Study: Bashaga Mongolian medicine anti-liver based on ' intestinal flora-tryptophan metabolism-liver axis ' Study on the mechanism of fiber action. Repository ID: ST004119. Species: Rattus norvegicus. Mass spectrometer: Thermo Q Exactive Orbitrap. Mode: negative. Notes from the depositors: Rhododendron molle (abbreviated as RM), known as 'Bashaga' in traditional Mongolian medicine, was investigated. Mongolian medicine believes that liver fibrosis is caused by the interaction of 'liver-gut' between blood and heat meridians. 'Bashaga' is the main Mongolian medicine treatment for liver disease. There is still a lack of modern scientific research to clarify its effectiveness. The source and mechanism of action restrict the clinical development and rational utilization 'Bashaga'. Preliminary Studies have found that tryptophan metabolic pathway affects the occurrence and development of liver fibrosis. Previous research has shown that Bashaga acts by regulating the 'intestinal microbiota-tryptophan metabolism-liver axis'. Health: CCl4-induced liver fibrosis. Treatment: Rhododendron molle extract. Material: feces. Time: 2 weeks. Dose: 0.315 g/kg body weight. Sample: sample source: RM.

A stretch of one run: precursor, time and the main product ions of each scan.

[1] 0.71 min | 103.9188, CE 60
strong (>30%): 87.9239 103.9189
weak (<5%): 54.6802 58.7750 77.1468 82.9107 100.4703

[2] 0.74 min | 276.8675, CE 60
strong (>30%): 50.1344 55.2127 79.4260 80.1134 92.3437 139.9936

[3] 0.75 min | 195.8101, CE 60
strong (>30%): 103.9187
medium (5-30%): 61.9869

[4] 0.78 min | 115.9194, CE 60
strong (>30%): 99.9243
weak (<5%): 97.9299

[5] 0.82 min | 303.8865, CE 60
strong (>30%): 51.1306 51.2071 82.0821 92.3444 103.9184 158.3379 172.5562 282.7496

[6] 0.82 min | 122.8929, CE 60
strong (>30%): 87.9238 92.3424
medium (5-30%): 55.4603 56.8379 58.3333 66.1142 79.0756 89.1278 95.2163 100.2597 102.1974

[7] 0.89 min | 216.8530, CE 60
strong (>30%): 61.9869 124.8898
medium (5-30%): 99.9244
weak (<5%): 116.9272

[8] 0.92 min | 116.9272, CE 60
strong (>30%): 99.9243
medium (5-30%): 100.9243 116.9271

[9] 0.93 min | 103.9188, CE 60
strong (>30%): 87.9239 103.9188
weak (<5%): 59.0493 72.4575

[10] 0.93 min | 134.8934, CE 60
strong (>30%): 78.8093 91.1929 110.8193 128.7628

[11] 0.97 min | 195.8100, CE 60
strong (>30%): 103.9187
medium (5-30%): 61.9869

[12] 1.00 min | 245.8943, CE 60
strong (>30%): 61.9869
weak (<5%): 92.3405

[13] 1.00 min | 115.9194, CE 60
strong (>30%): 99.9244
weak (<5%): 97.9299

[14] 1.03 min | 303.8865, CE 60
strong (>30%): 51.0447 78.9688 93.9874 94.1202

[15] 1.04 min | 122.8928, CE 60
strong (>30%): 55.9166 60.0698 79.0695 84.9114 87.9238 95.0383 116.1062

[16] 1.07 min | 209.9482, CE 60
strong (>30%): 61.9869
weak (<5%): 91.9935

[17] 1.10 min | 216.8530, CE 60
strong (>30%): 61.9869 99.9244 124.8897
medium (5-30%): 165.0660

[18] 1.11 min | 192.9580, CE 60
strong (>30%): 61.9869
weak (<5%): 101.9236

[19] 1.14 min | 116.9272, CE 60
strong (>30%): 99.9243
medium (5-30%): 100.9244 116.9272

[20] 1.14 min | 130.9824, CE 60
strong (>30%): 61.9869 74.9923
medium (5-30%): 75.9929 102.9873
weak (<5%): 58.9974 102.0541

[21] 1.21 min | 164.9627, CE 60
strong (>30%): 61.9868 136.9388
medium (5-30%): 96.9585
weak (<5%): 53.0551 85.1107 100.9795 151.9263

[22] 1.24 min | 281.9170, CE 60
strong (>30%): 61.9869
medium (5-30%): 53.1871 56.3826 58.3228 86.8515 92.3403 111.6633 227.1655

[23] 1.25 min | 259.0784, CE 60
strong (>30%): 58.9574 61.9869 74.9921 83.9928 87.9238
medium (5-30%): 91.9243 102.9875 129.9984 136.8534

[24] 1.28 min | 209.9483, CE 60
strong (>30%): 61.9868 82.0910 89.9243 176.1273

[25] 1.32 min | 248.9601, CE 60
strong (>30%): 90.6364 92.2312 95.0509 147.0468 187.6445 198.8992

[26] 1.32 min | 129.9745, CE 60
strong (>30%): 61.9869
medium (5-30%): 74.9922

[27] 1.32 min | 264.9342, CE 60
strong (>30%): 61.9870
medium (5-30%): 53.5332 54.0416 54.1993 54.8168 90.6025 92.3409 92.3465 249.6759

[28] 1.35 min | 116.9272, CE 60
strong (>30%): 99.9243
medium (5-30%): 100.9245 116.9271

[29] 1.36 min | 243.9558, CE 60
strong (>30%): 61.9869
medium (5-30%): 92.3441 102.9872 195.6067
weak (<5%): 50.3947 50.9884 52.2390 56.8176 130.5969

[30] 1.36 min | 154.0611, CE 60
strong (>30%): 61.9869 93.0443
medium (5-30%): 50.0978 56.1155 62.3029 64.6201 66.5095 69.6303 70.5657 73.3719 74.7597 88.6040 89.3354 92.3427 102.8240

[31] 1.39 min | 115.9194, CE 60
strong (>30%): 99.9243

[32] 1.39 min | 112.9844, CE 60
strong (>30%): 53.5640 55.8627

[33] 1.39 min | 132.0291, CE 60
strong (>30%): 88.0389
medium (5-30%): 61.9867 71.0122 90.0016

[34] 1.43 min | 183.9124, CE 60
strong (>30%): 51.7581 92.3431 100.6234 136.3223 173.7124 183.9117

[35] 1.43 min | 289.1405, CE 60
strong (>30%): 56.3374 92.3427 97.4755 137.8825 194.5717

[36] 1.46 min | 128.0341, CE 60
strong (>30%): 50.6310 70.0214 75.1741 79.0654 92.3402 102.8171 109.7921 121.6980

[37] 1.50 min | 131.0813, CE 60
strong (>30%): 71.0121 88.0387
medium (5-30%): 51.5163 53.2453 67.7688 69.3428 81.5928 110.2142

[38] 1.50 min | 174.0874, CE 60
strong (>30%): 131.0813
medium (5-30%): 50.2797 63.5516 76.4727 92.3421 118.9644 124.2535 155.1087

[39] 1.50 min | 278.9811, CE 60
strong (>30%): 87.9235 96.0999 186.1505 235.9243

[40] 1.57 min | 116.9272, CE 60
strong (>30%): 99.9243
medium (5-30%): 100.9245 116.9272

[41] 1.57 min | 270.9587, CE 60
strong (>30%): 79.9557
medium (5-30%): 63.9946 69.0329 78.9578 80.9637 94.9353 134.9224 188.0332 194.8255 266.1173

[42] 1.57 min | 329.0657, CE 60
strong (>30%): 53.9074 56.9026 56.9625 87.0551 115.0499 128.0751

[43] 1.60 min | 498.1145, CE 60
strong (>30%): 62.8972 65.0131 67.8929 80.9636 134.0465 174.2261

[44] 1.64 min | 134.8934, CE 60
strong (>30%): 63.9581 68.9572 78.3101 92.3418

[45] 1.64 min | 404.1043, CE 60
strong (>30%): 61.9869
medium (5-30%): 103.9188 344.1391
weak (<5%): 139.0622

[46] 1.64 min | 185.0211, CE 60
strong (>30%): 78.9576
weak (<5%): 61.9868 110.9838

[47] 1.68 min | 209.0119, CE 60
strong (>30%): 61.9869 79.9558 80.9637
medium (5-30%): 74.0919 98.9128 201.8064

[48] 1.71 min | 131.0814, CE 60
strong (>30%): 56.4998 58.3833 92.3425 101.6924

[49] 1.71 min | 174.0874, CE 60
strong (>30%): 90.9698 99.9243 118.9651
medium (5-30%): 136.1573

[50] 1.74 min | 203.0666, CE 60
strong (>30%): 59.0123 79.9558
medium (5-30%): 71.0121 82.0283 119.1185

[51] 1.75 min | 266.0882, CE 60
strong (>30%): 61.9868 79.9557 80.9636
medium (5-30%): 59.0123 94.0285 201.9514

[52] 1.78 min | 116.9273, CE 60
strong (>30%): 99.9243
medium (5-30%): 100.9246 116.9273

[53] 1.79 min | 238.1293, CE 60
strong (>30%): 79.9558 80.9637
medium (5-30%): 83.0115 156.9196 198.9077

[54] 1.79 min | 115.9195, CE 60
strong (>30%): 99.9243

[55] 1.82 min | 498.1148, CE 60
strong (>30%): 65.9167 105.0705 137.8550 249.8252 305.8972 413.1427

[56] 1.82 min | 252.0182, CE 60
strong (>30%): 80.9637
medium (5-30%): 61.9869 79.9556 89.0840

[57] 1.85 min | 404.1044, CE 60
strong (>30%): 61.9869
medium (5-30%): 99.9247 103.9191 224.0023 390.3674

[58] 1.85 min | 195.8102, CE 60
strong (>30%): 103.9188
medium (5-30%): 61.9869

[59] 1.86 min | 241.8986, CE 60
strong (>30%): 103.9188
medium (5-30%): 61.9869

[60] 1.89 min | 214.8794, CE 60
strong (>30%): 61.9869 122.8928
medium (5-30%): 103.9187
weak (<5%): 144.0076
